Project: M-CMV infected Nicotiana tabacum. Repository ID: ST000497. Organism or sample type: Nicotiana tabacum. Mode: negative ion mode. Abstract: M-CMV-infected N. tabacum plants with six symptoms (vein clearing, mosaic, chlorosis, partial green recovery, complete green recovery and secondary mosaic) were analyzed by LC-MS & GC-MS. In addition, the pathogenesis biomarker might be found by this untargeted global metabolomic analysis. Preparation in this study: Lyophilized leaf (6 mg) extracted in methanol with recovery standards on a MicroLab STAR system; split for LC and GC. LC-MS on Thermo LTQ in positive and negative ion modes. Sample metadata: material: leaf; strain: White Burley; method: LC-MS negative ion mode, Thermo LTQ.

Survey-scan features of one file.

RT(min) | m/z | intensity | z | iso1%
1.60 | 250.8 | 7.6e3 | - | -
1.61 | 293.2 | 1.6e4 | 1 | 16
1.63 | 260.9 | 1.3e4 | 1 | 12
1.63 | 232.2 | 9.2e3 | 1 | 23
1.64 | 373.1 | 7.4e3 | 1 | 26
1.66 | 446.3 | 1.0e4 | 1 | 23
1.67 | 293.1 | 2.4e4 | 1 | 15
1.69 | 473.3 | 7.0e3 | 1 | 23
1.69 | 353.0 | 1.2e4 | 1 | 24
1.69 | 309.1 | 1.2e4 | 1 | 19
1.69 | 154.1 | 6.1e3 | - | -
1.70 | 136.0 | 9.8e3 | - | -
1.71 | 251.0 | 7.4e3 | - | -
1.72 | 330.2 | 2.8e4 | 1 | 18
1.74 | 355.0 | 1.0e4 | 1 | 22
1.74 | 201.1 | 8.3e3 | 1 | 16
1.76 | 372.2 | 6.6e3 | - | -
1.80 | 343.1 | 1.7e4 | 1 | 18
1.81 | 251.0 | 1.6e4 | 1 | 12
1.81 | 307.1 | 1.5e4 | 1 | 17
1.89 | 355.0 | 3.1e4 | 1 | 19
1.89 | 155.1 | 6.4e3 | - | -
1.91 | 172.1 | 1.9e5 | 1 | 11
1.91 | 171.1 | 1.0e5 | - | -
1.91 | 170.1 | 5.2e4 | - | -
1.92 | 169.1 | 2.0e4 | - | -
1.95 | 164.0 | 2.0e5 | 1 | 13
1.96 | 337.2 | 5.9e4 | 1 | 17
1.96 | 353.2 | 1.3e4 | 1 | 16
1.96 | 398.7 | 1.0e4 | 1 | 15
2.03 | 241.1 | 1.5e4 | 1 | 17
2.03 | 186.0 | 1.3e4 | - | -
2.16 | 349.2 | 6.9e3 | 1 | 24
2.16 | 417.1 | 2.4e5 | 1 | 22
2.16 | 367.2 | 1.1e4 | 1 | 19
2.16 | 648.4 | 1.0e4 | 1 | 46
2.16 | 529.3 | 8.2e3 | 1 | 24
2.16 | 455.3 | 6.5e3 | 1 | 25
2.17 | 208.1 | 1.5e6 | 1 | 11
2.17 | 416.4 | 6.2e4 | - | -
